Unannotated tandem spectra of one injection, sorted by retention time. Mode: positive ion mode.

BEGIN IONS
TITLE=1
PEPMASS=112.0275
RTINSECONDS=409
112.0265 999
97.0274 209
93.0166 163
99.0201 147
107.0231 97
81.0110 63
100.0138 62
103.0201 62
75.0072 58
88.9979 56
106.0302 55
106.0154 50
90.0116 41
98.0185 41
END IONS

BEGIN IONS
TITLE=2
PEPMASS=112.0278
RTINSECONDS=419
112.0278 999
93.0187 483
102.0196 145
100.0133 134
88.0004 108
106.0129 69
90.0129 58
97.0080 58
98.0077 52
99.0204 50
88.0234 47
97.0275 43
98.9459 37
END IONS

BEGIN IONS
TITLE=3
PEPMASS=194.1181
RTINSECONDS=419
194.1205 999
132.0915 118
149.0267 111
135.0402 108
164.9845 105
130.9990 98
157.0096 95
149.0126 82
82.9440 79
148.9923 75
175.0748 75
112.0290 72
END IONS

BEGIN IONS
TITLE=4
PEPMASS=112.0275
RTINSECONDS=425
112.0275 999
93.0181 269
109.0194 199
99.0185 140
98.0185 105
90.0127 80
100.0159 80
97.0074 57
101.0113 52
97.0626 50
106.0214 47
END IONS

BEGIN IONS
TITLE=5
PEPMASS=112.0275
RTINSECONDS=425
112.0269 999
99.0193 280
97.0113 199
93.0221 169
100.0122 136
109.0179 97
90.0122 89
107.0111 89
83.0586 83
79.0085 80
106.0144 75
98.0062 72
84.0133 69
END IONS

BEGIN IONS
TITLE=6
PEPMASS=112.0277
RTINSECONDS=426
112.0265 999
99.0208 290
93.0206 221
84.0139 204
90.0114 178
88.0004 162
82.9806 145
78.9919 125
100.0130 122
75.0086 109
94.0210 105
103.0180 102
107.0251 96
88.0219 86
97.0284 79
END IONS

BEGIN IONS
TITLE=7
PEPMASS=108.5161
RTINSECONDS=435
87.0030 999
95.0431 637
96.0059 534
89.0107 465
89.9509 310
END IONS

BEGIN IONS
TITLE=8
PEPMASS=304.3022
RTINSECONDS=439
304.3051 999
212.2364 566
263.1992 194
257.0116 158
239.0391 138
249.1088 129
184.0407 109
222.9496 109
212.2068 97
262.0274 97
217.9183 93
237.0327 93
279.9812 93
158.9987 85
176.8961 85
239.9972 85
243.1170 85
245.0915 85
300.8938 85
267.1581 77
149.0158 73
246.9114 73
END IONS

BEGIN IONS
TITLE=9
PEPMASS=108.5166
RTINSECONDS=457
87.0022 999
76.0052 703
95.0111 592
77.9992 462
105.1140 204
END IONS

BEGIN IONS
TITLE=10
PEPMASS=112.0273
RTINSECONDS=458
112.0271 999
84.0157 274
93.0167 243
100.0147 232
109.0172 150
99.0136 116
107.0273 95
97.0041 90
107.0120 75
101.0101 70
75.0097 67
78.9999 57
88.0191 34
END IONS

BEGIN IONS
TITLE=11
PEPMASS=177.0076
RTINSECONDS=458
149.0130 999
177.0044 634
109.9751 505
167.0198 505
130.9941 430
91.0519 344
102.9709 311
146.0732 301
136.9285 193
74.9262 172
82.0711 118
END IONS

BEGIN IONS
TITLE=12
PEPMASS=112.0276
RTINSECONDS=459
112.0279 999
99.0172 302
93.0206 257
98.0077 132
106.0138 120
110.0152 120
88.0283 97
103.0234 85
100.0100 76
81.0071 68
91.0040 57
END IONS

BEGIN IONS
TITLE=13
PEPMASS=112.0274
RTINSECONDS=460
112.0268 999
93.0194 170
99.0206 141
84.0646 72
106.0310 72
88.0208 57
84.0134 53
75.0079 46
100.0029 45
END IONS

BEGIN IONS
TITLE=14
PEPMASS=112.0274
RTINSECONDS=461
112.0266 999
98.0063 416
99.0147 338
75.0075 214
80.0038 155
107.0242 132
110.0171 132
78.9949 109
106.0121 109
84.0137 101
93.0188 101
97.9878 93
84.0789 70
88.9508 66
END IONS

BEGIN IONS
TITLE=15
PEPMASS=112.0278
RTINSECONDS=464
112.0271 999
99.0183 156
93.0212 155
100.0135 155
82.9774 76
98.0093 70
89.0117 65
90.0158 65
97.0105 65
75.0449 64
88.0208 58
81.0093 53
91.0082 53
88.0032 52
108.0220 50
84.0143 45
102.9767 43
106.0119 29
END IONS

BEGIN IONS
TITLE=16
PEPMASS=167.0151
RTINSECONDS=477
84.9570 999
131.0014 178
120.0808 174
162.0070 174
143.9951 153
149.0095 153
124.0847 145
125.9887 133
82.0256 124
150.0674 120
126.0775 100
97.9663 95
109.0733 91
102.9698 87
126.9708 83
152.0038 75
END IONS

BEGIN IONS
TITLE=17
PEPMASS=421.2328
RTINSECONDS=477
421.2378 999
146.9781 144
357.6763 116
357.2351 101
308.2152 91
220.1424 78
242.1435 78
321.1393 78
321.2136 78
123.0417 76
334.1028 73
294.9603 71
337.2114 71
384.0876 71
275.0448 68
226.9544 63
397.2764 63
203.0471 61
405.2675 61
131.0033 58
361.1163 58
353.1995 55
END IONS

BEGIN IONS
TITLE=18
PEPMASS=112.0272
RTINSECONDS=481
112.0257 999
93.0185 451
84.0127 203
109.0214 162
97.0269 157
88.0017 100
90.0169 100
92.9977 97
98.0041 89
99.0164 89
94.0664 86
100.0071 86
106.0107 81
107.0205 78
74.9350 73
79.0149 73
91.0057 70
97.0089 70
88.0225 67
END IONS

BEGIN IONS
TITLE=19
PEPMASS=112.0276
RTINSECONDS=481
112.0260 999
97.0084 154
100.0121 83
84.0114 59
89.0020 57
91.0047 57
98.0060 54
75.0028 52
93.0218 51
76.0031 47
100.0349 44
109.0200 41
106.0251 34
END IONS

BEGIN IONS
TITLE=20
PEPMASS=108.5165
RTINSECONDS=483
87.0041 999
96.0077 156
89.9021 136
END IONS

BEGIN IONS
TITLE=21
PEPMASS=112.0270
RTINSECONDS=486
112.0280 999
84.0138 200
93.0197 195
106.0287 185
97.0085 150
100.0119 95
90.0171 73
79.9943 70
99.0193 58
107.0226 58
91.0056 52
106.0158 52
109.0089 42
88.0021 40
101.0070 25
END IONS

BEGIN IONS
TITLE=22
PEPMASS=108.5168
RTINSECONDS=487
87.0023 999
96.0076 730
86.0045 595
90.9494 505
98.0143 337
END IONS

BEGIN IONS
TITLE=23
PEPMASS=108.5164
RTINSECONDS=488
77.9959 999
96.0085 891
96.9984 461
105.0299 400
END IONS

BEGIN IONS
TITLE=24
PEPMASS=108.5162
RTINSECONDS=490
77.9982 999
87.0020 940
96.0058 494
107.0102 353
104.0348 294
90.9006 223
END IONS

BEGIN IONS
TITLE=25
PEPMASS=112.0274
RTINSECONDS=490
112.0271 999
97.0076 346
93.0207 263
100.0119 199
88.0012 163
99.0199 152
84.0146 145
109.0360 119
79.0159 106
93.9517 85
79.9939 77
106.0107 70
109.0164 70
98.0135 59
88.9498 34
99.0817 31
END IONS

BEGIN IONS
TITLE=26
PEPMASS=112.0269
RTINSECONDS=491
112.0270 999
93.0201 319
75.0090 128
98.0068 113
99.0182 101
110.0122 98
89.0132 85
109.0251 79
90.0191 66
106.0234 66
100.0102 64
88.0024 62
88.0218 62
89.0013 62
107.0067 62
97.0109 51
82.9784 26
END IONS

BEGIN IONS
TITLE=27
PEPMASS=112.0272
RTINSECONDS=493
112.0276 999
97.0082 683
93.0199 607
109.0185 388
84.0158 384
88.0013 332
106.0140 303
99.0190 247
110.0145 226
98.0076 198
100.0096 150
88.9978 121
88.0242 117
88.9514 117
75.0068 113
97.0269 105
94.9452 81
END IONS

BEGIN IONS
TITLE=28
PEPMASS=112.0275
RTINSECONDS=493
112.0283 999
93.0187 254
88.0032 201
75.0077 194
84.0155 157
97.0067 120
99.0205 118
106.0148 118
100.0106 112
88.0233 85
107.0122 85
90.0124 81
110.0175 81
103.0243 77
89.0009 72
78.9308 68
109.0178 58
75.0361 52
END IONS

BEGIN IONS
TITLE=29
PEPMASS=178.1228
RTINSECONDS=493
178.1247 999
149.0159 360
131.0013 188
167.0265 130
172.9841 126
76.0200 84
119.0512 68
137.0207 65
116.0000 62
END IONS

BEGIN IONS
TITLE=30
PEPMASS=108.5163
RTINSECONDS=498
87.0017 999
96.0065 183
90.9016 158
77.9984 146
102.0213 128
97.8829 91
END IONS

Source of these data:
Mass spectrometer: maXis
Sample: run type: blank; method: reverse phase C18, ESI positive, maXis Impact HD
Project: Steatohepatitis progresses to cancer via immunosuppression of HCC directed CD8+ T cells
